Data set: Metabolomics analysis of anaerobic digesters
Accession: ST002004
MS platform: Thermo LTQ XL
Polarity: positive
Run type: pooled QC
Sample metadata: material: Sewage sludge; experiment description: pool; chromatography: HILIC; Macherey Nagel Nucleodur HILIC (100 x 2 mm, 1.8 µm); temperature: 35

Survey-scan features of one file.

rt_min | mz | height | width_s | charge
0.99 | 83.060 | 4.2e4 | 5 | -
0.99 | 330.336 | 2.3e4 | 15 | -
0.99 | 377.325 | 8.4e3 | 12 | -
1.03 | 338.050 | 7.2e4 | 67 | -
1.03 | 165.113 | 1.2e4 | 5 | -
1.03 | 295.211 | 9.9e3 | 12 | -
1.05 | 207.159 | 1.6e4 | 32 | -
1.06 | 324.238 | 8.9e3 | 16 | -
1.08 | 151.096 | 1.2e5 | 5 | -
1.08 | 130.158 | 2.2e4 | 22 | -
1.09 | 74.096 | 5.1e4 | 25 | -
1.09 | 408.367 | 1.3e4 | 35 | -
1.11 | 177.043 | 1.2e5 | 12 | -
1.11 | 719.058 | 3.8e4 | 67 | -
1.11 | 546.399 | 2.3e4 | 5 | -
1.11 | 714.064 | 1.5e4 | 19 | -
1.11 | 114.091 | 1.4e4 | 18 | -
1.11 | 122.096 | 1.3e4 | 13 | -
1.12 | 105.090 | 9.0e3 | 16 | -
1.14 | 88.063 | 1.6e4 | 14 | -
1.14 | 165.113 | 9.9e3 | 5 | -
1.18 | 179.040 | 1.9e5 | 34 | -
1.18 | 711.070 | 1.8e5 | 67 | 1
1.18 | 177.043 | 1.8e5 | 37 | -
1.18 | 715.064 | 1.6e5 | 71 | 1
1.18 | 168.122 | 6.1e4 | 25 | -
1.18 | 285.047 | 6.0e4 | 65 | -
1.18 | 181.037 | 5.1e4 | 10 | -
1.18 | 287.044 | 3.7e4 | 65 | -
1.18 | 707.076 | 2.7e4 | 26 | -
1.18 | 234.040 | 1.3e4 | 13 | -
1.18 | 194.070 | 9.2e3 | 27 | -
1.18 | 152.099 | 8.9e3 | 18 | -
1.20 | 713.067 | 2.1e5 | 67 | -
1.20 | 709.073 | 9.7e4 | 65 | -
1.20 | 340.047 | 5.9e4 | 67 | -
1.20 | 556.441 | 8.3e3 | 25 | -
1.21 | 127.050 | 1.9e4 | 16 | -
1.21 | 306.263 | 1.6e4 | 12 | -
1.21 | 394.352 | 1.5e4 | 19 | -
1.21 | 526.430 | 1.2e4 | 35 | -
1.21 | 165.113 | 1.1e4 | 6 | -
1.21 | 283.035 | 8.3e3 | 16 | -
1.23 | 243.097 | 2.1e4 | 17 | -
1.23 | 496.420 | 1.1e4 | 77 | -
1.23 | 141.066 | 9.9e3 | 40 | -
1.24 | 209.138 | 1.4e4 | 5 | -
1.24 | 356.264 | 8.2e3 | 20 | -
1.26 | 151.096 | 1.6e5 | 21 | -
1.26 | 502.372 | 4.1e4 | 75 | -
1.26 | 336.053 | 3.6e4 | 65 | -
1.26 | 342.044 | 2.4e4 | 67 | -
1.26 | 459.350 | 1.0e4 | 24 | -
1.26 | 215.175 | 9.2e3 | 20 | -
1.27 | 101.071 | 1.9e4 | 12 | -
1.27 | 196.067 | 1.1e4 | 24 | -
1.27 | 716.064 | 8.7e3 | 5 | -
1.30 | 88.063 | 1.8e4 | 11 | -
1.30 | 81.987 | 9.7e3 | 6 | -
1.32 | 424.362 | 9.3e3 | 29 | -
1.32 | 547.402 | 8.7e3 | 19 | -
1.33 | 217.104 | 1.9e4 | 31 | -
1.33 | 118.086 | 9.5e3 | 46 | -
1.35 | 79.989 | 2.2e5 | 5 | -
1.35 | 89.059 | 3.8e4 | 6 | -
1.35 | 133.085 | 2.4e4 | 11 | -
1.35 | 256.263 | 9.4e3 | 26 | -
1.36 | 212.149 | 8.6e4 | 31 | -
1.36 | 482.404 | 1.6e4 | 39 | -
1.36 | 165.113 | 8.6e3 | 5 | -
1.41 | 232.043 | 2.0e4 | 44 | -
1.41 | 245.076 | 1.0e4 | 20 | -
1.41 | 213.152 | 8.3e3 | 31 | -
1.43 | 210.133 | 4.1e4 | 25 | -
1.44 | 60.044 | 2.3e5 | 14 | -
1.46 | 83.060 | 6.4e4 | 31 | -
1.46 | 391.284 | 9.8e3 | 9 | -
1.47 | 79.989 | 2.8e5 | 8 | -
1.47 | 159.043 | 2.7e4 | 30 | -
1.50 | 133.085 | 2.5e4 | 9 | -
1.50 | 88.063 | 1.5e4 | 11 | -
1.50 | 287.115 | 1.4e4 | 13 | -
1.50 | 279.159 | 1.2e4 | 8 | -
1.52 | 59.060 | 4.2e5 | 9 | -
1.52 | 175.096 | 9.5e4 | 25 | -
1.52 | 146.980 | 3.7e4 | 17 | -
1.52 | 134.081 | 8.6e3 | 15 | -
1.53 | 114.091 | 1.4e4 | 5 | -
1.55 | 79.989 | 3.0e5 | 5 | -
1.55 | 289.041 | 1.3e4 | 40 | -
1.55 | 716.060 | 1.1e4 | 25 | -
1.55 | 95.060 | 9.9e3 | 12 | -
1.55 | 733.997 | 9.4e3 | 33 | -
1.55 | 194.070 | 8.3e3 | 12 | -
1.56 | 171.149 | 5.1e4 | 82 | -
1.58 | 60.044 | 3.0e5 | 14 | -
1.58 | 164.110 | 2.2e5 | 32 | 1
1.58 | 458.347 | 3.5e4 | 82 | -
1.58 | 89.059 | 2.3e4 | 7 | -
1.58 | 257.178 | 1.3e4 | 39 | -
1.59 | 243.287 | 1.1e4 | 41 | -
1.61 | 326.378 | 1.3e4 | 25 | -
1.62 | 79.989 | 3.3e5 | 5 | -
1.62 | 122.096 | 1.3e4 | 19 | -
1.64 | 59.060 | 3.9e5 | 5 | -
1.64 | 324.070 | 1.6e4 | 24 | -
1.64 | 356.352 | 8.2e3 | 33 | -
1.65 | 81.988 | 1.8e4 | 22 | -
1.65 | 199.180 | 8.2e3 | 26 | -
1.67 | 287.116 | 1.7e4 | 23 | -
1.67 | 114.091 | 1.6e4 | 16 | -
1.70 | 79.989 | 3.7e5 | 6 | -
1.73 | 60.044 | 2.6e5 | 4 | -
1.74 | 266.124 | 3.7e4 | 43 | -
1.74 | 81.044 | 9.0e3 | 27 | -
1.77 | 424.362 | 9.7e3 | 25 | -
1.80 | 164.110 | 2.4e5 | 5 | -
1.80 | 114.091 | 1.0e4 | 35 | -
1.84 | 721.056 | 1.5e4 | 65 | -
1.85 | 67.029 | 8.1e3 | 12 | -
1.88 | 239.149 | 2.6e5 | 41 | 1
1.88 | 256.175 | 1.1e5 | 46 | -
1.88 | 283.175 | 4.3e4 | 68 | 1
1.88 | 74.096 | 4.0e4 | 65 | -
1.88 | 304.300 | 2.8e4 | 14 | 1
1.88 | 122.096 | 1.0e4 | 10 | -
1.90 | 164.110 | 2.0e5 | 12 | 1
1.90 | 301.205 | 1.4e4 | 12 | -
1.91 | 283.049 | 3.2e4 | 37 | -
1.91 | 302.305 | 1.6e4 | 16 | -
1.93 | 717.061 | 8.5e4 | 70 | -
1.93 | 82.052 | 9.3e3 | 18 | -
1.93 | 285.032 | 9.0e3 | 39 | -
1.94 | 59.060 | 4.0e5 | 8 | 1
1.94 | 274.281 | 1.1e4 | 9 | -
1.94 | 274.266 | 9.6e3 | 24 | -
1.94 | 234.041 | 8.3e3 | 31 | -
1.96 | 230.046 | 1.4e4 | 27 | -
1.96 | 105.090 | 9.8e3 | 23 | -
1.97 | 438.378 | 1.8e4 | 86 | -
1.99 | 261.130 | 1.8e4 | 16 | -
1.99 | 452.394 | 1.0e4 | 37 | -
1.99 | 305.157 | 9.6e3 | 16 | -
1.99 | 124.087 | 8.7e3 | 23 | -
2.00 | 274.278 | 1.6e4 | 15 | -
2.00 | 276.281 | 1.2e4 | 12 | -
2.02 | 88.063 | 1.2e4 | 12 | -
2.03 | 254.159 | 4.6e4 | 38 | -
2.03 | 219.122 | 3.3e4 | 49 | -
2.06 | 274.267 | 1.3e4 | 16 | -
2.08 | 79.989 | 2.1e5 | 3 | -
2.08 | 136.061 | 1.5e5 | 7 | -
2.08 | 547.402 | 9.1e3 | 54 | -
2.11 | 259.115 | 8.7e3 | 16 | -
2.12 | 79.989 | 2.1e5 | 4 | -
2.12 | 227.175 | 4.0e4 | 26 | -
2.12 | 503.376 | 1.4e4 | 39 | -
2.12 | 114.091 | 1.4e4 | 36 | -
2.14 | 136.061 | 2.8e5 | 4 | -
2.14 | 277.104 | 1.0e4 | 15 | -
2.15 | 59.060 | 2.3e5 | 6 | -
2.17 | 60.044 | 2.3e5 | 10 | -
2.17 | 408.368 | 8.6e3 | 16 | -
2.18 | 79.989 | 3.4e5 | 4 | -
2.18 | 133.027 | 9.4e3 | 5 | -
2.23 | 214.016 | 1.3e4 | 16 | -
2.25 | 81.988 | 1.9e4 | 14 | -
2.25 | 252.095 | 1.4e4 | 16 | -
2.26 | 179.972 | 9.3e3 | 14 | -
2.28 | 79.989 | 3.9e5 | 12 | -
2.28 | 252.114 | 4.4e4 | 16 | -
2.28 | 274.269 | 9.9e3 | 6 | -
2.28 | 252.126 | 8.9e3 | 32 | -
2.29 | 252.103 | 5.1e4 | 5 | -
2.29 | 252.124 | 1.3e4 | 6 | -
2.29 | 252.129 | 8.9e3 | 22 | -
2.29 | 252.166 | 8.4e3 | 15 | -
2.31 | 537.215 | 1.3e4 | 16 | -
2.32 | 287.117 | 4.8e4 | 21 | -
2.34 | 60.044 | 2.4e5 | 10 | -
2.34 | 103.955 | 8.4e3 | 23 | -
2.34 | 252.092 | 8.3e3 | 10 | -
2.35 | 145.097 | 7.5e4 | 31 | -
2.35 | 146.980 | 5.3e4 | 17 | -
2.35 | 128.070 | 1.8e4 | 27 | -
2.35 | 272.170 | 1.0e4 | 39 | -
2.35 | 252.051 | 9.4e3 | 21 | -
2.35 | 252.225 | 9.0e3 | 32 | -
2.38 | 244.191 | 1.8e4 | 17 | -
2.40 | 74.096 | 3.3e4 | 16 | -
2.41 | 96.921 | 1.0e4 | 4 | -
2.43 | 252.167 | 8.3e3 | 7 | -
2.44 | 253.106 | 5.5e4 | 27 | -
2.44 | 321.131 | 1.1e4 | 33 | -
2.46 | 60.044 | 2.9e5 | 5 | -
2.46 | 300.201 | 1.2e5 | 62 | -
2.46 | 252.096 | 1.8e4 | 15 | -
2.46 | 251.993 | 8.7e3 | 32 | -
2.47 | 59.060 | 2.5e5 | 4 | 1
2.49 | 269.101 | 2.8e4 | 28 | -
